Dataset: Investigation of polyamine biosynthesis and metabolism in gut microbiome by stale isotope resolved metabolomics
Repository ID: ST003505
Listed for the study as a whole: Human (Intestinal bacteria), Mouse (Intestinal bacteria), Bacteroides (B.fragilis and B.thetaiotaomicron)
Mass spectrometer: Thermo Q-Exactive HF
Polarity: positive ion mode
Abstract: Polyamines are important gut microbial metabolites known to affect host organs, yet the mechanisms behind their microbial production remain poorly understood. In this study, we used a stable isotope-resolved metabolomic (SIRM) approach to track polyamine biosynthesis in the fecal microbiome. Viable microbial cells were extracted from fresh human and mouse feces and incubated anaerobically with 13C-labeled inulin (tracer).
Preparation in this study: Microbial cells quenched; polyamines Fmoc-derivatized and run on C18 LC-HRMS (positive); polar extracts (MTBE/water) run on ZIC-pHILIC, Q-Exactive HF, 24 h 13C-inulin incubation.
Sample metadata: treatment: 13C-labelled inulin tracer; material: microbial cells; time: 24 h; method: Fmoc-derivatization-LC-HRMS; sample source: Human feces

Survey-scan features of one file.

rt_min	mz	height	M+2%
2.93	135.1167	1.2e6	-
2.94	149.0447	6.1e5	-
2.96	135.1167	1.3e6	-
2.96	121.1012	8.4e5	-
2.98	79.0548	2.0e6	-
2.98	101.0964	1.6e6	-
2.99	81.0704	2.3e6	-
2.99	115.1119	1.2e6	-
3.00	91.0394	1.7e6	-
3.00	102.0916	8.8e5	-
3.02	88.0398	2.2e6	-
3.02	108.0527	1.1e6	-
3.02	129.1274	8.7e5	-
3.02	121.1012	8.5e5	-
3.02	97.1015	6.6e5	-
3.02	87.0809	8.0e5	-
3.02	106.9922	5.7e5	-
3.03	81.0704	2.2e6	-
3.03	184.0578	1.7e6	-
3.03	87.0445	6.4e5	13
3.04	91.0394	1.8e6	-
3.04	149.0447	6.5e5	-
3.04	322.1604	8.0e5	-
3.05	102.1280	1.2e6	-
3.05	80.0500	9.8e5	-
3.05	277.1027	7.6e5	-
3.06	135.1167	1.3e6	-
3.07	276.1339	7.3e5	-
3.07	113.0963	5.3e5	-
3.08	136.0214	1.8e6	-
3.08	290.1342	7.1e5	-
3.08	116.0343	6.6e5	-
3.08	262.1030	6.2e5	-
3.08	130.1540	4.7e5	-
3.09	149.0447	6.0e5	-
3.10	130.0080	8.8e5	-
3.10	116.0528	1.8e6	-
3.10	91.0394	1.8e6	-
3.10	120.0237	9.7e5	-
3.10	130.9663	4.9e5	-
3.11	106.9922	5.0e5	-
3.11	102.1280	1.3e6	-
3.11	80.0500	1.1e6	-
3.11	149.0447	6.1e5	-
3.11	130.1539	4.9e5	-
3.12	233.1128	2.4e6	-
3.12	81.0704	2.2e6	-
3.14	128.9508	9.3e5	-
3.14	79.0548	1.9e6	-
3.14	91.0394	1.8e6	-
3.14	101.0964	1.5e6	-
3.15	130.0079	8.9e5	-
3.15	149.0447	5.7e5	-
3.16	258.9838	7.1e5	-
3.16	88.0761	4.9e5	-
3.17	81.0704	2.3e6	-
3.17	106.9922	4.9e5	-
3.18	91.0394	1.8e6	-
3.18	87.0809	8.4e5	-
3.18	135.1167	1.3e6	-
3.18	128.9508	9.0e5	-
3.18	97.1015	6.4e5	-
3.18	111.1170	5.4e5	-
3.19	108.0530	8.1e5	-
3.19	139.1116	1.5e6	-
3.19	149.0447	6.2e5	-
3.20	81.0704	2.3e6	-
3.20	130.0079	9.2e5	-
3.20	144.1746	5.8e5	-
3.21	136.0214	1.8e6	-
3.22	101.0964	1.6e6	-
3.22	300.1983	1.1e6	-
3.22	130.0080	9.0e5	-
3.23	327.2008	5.0e5	-
3.23	272.1852	1.7e6	-
3.23	245.1856	1.3e6	-
3.23	80.0500	1.2e6	-
3.23	128.9508	1.1e6	-
3.23	344.2273	1.1e6	-
3.23	120.0237	9.7e5	-
3.23	130.9663	8.1e5	-
3.23	113.0963	6.7e5	-
3.24	127.1118	7.5e5	-
3.25	229.1002	1.8e6	-
3.25	263.1386	1.3e6	-
3.27	91.0394	1.8e6	-
3.27	172.0424	1.4e6	-
3.27	130.1539	4.9e5	-
3.27	136.0214	1.8e6	-
3.29	101.0964	1.5e6	-
3.30	81.0704	2.3e6	-
3.30	130.0080	8.4e5	-
3.30	87.0809	8.2e5	-
3.30	83.0860	7.2e5	-
3.30	121.1012	7.9e5	-
3.31	101.0964	1.5e6	-
3.31	97.0651	4.8e5	-
3.32	225.1230	9.8e5	-
3.32	243.1336	2.4e6	-
3.32	135.1167	1.1e6	-
3.35	102.0916	6.5e5	-
3.35	149.0447	6.0e5	-
3.35	185.1283	1.7e6	-
3.36	79.0548	2.0e6	-
3.36	101.0964	1.7e6	-
3.36	143.1429	8.3e5	-
3.38	91.0394	1.9e6	-
3.38	87.0445	6.0e5	-
3.38	109.1014	5.5e5	-
3.38	149.9774	1.4e6	32
3.38	385.2440	1.1e6	-
3.38	120.0237	9.4e5	-
3.39	80.0500	1.1e6	-
3.39	87.0809	7.6e5	-
3.40	136.0215	1.8e6	-
3.40	102.1280	1.1e6	-
3.41	121.1013	8.0e5	-
3.41	83.0861	7.8e5	-
3.42	555.2444	6.6e5	-
3.42	87.0446	6.2e5	-
3.42	81.0704	2.4e6	-
3.42	102.1280	1.1e6	-
3.42	130.0080	8.5e5	-
3.43	300.1985	1.3e6	-
3.44	81.0705	2.3e6	-
3.44	135.1167	1.3e6	-
3.44	80.0501	1.0e6	-
3.44	128.9508	8.6e5	-
3.44	130.1542	4.8e5	-
3.45	300.2166	2.9e6	3
3.45	121.1013	8.4e5	-
3.45	149.0448	6.2e5	-
3.47	169.0759	8.3e5	-
3.48	87.0809	8.5e5	-
3.48	143.1429	8.2e5	-
3.48	81.0704	2.2e6	-
3.48	129.1274	8.8e5	-
3.49	245.1856	1.8e6	-
3.49	135.1167	1.2e6	-
3.49	80.0500	1.0e6	-
3.50	130.1226	4.8e5	-
3.50	112.0759	5.4e5	-
3.51	181.0970	5.5e5	-
3.51	229.1003	5.5e5	-
3.52	136.0214	1.7e6	-
3.53	79.0548	1.9e6	-
3.54	87.0445	6.1e5	-
3.54	149.0448	6.1e5	-
3.54	186.2215	5.0e5	-
3.54	262.0918	4.8e5	-
3.55	80.0500	1.0e6	-
3.56	388.2535	1.0e6	-
3.57	106.9922	5.7e5	-
3.58	185.1283	1.8e6	-
3.58	149.0447	6.0e5	-
3.58	130.1227	4.8e5	-
3.58	130.1540	5.1e5	-
3.59	130.0080	8.9e5	-
3.59	236.1125	5.7e5	-
3.59	149.0447	6.2e5	-
3.60	243.1336	8.2e5	-
3.61	360.1945	2.1e6	4
3.61	102.1280	1.1e6	-
3.61	128.9508	8.1e5	-
3.61	83.0861	7.7e5	-
3.62	121.1013	8.1e5	-
3.62	80.0500	1.0e6	-
3.62	130.1543	4.8e5	-
3.63	102.0916	7.1e5	-
3.63	149.0447	6.4e5	-
3.63	143.0394	5.8e5	-
3.64	135.1167	1.1e6	-
3.64	121.1012	7.6e5	-
3.64	81.0704	2.3e6	-
3.64	88.0762	4.7e5	-
3.67	80.0501	1.0e6	-
3.68	102.1280	1.1e6	-
3.69	136.0214	1.7e6	-
3.69	139.1116	1.5e6	-
3.70	120.0237	9.2e5	-
3.70	118.0864	6.2e5	-
3.71	81.0704	2.2e6	-
3.71	136.0214	1.6e6	-
3.71	328.1862	7.8e5	-
3.71	97.1015	6.0e5	-
3.72	91.0394	1.8e6	-
3.72	121.1013	7.7e5	-
3.72	128.9508	9.2e5	-
3.72	300.2165	5.4e5	-
3.73	80.0500	9.8e5	-
3.74	102.1280	1.2e6	-
3.74	130.0499	1.1e6	-
3.74	149.0447	6.5e5	-
3.75	81.0704	2.2e6	-
3.75	416.2273	1.2e6	4
3.76	130.0499	2.0e6	-
3.76	102.1280	1.1e6	-
3.76	106.9922	4.8e5	-
3.76	326.7046	1.3e6	-
3.77	135.1167	1.1e6	-
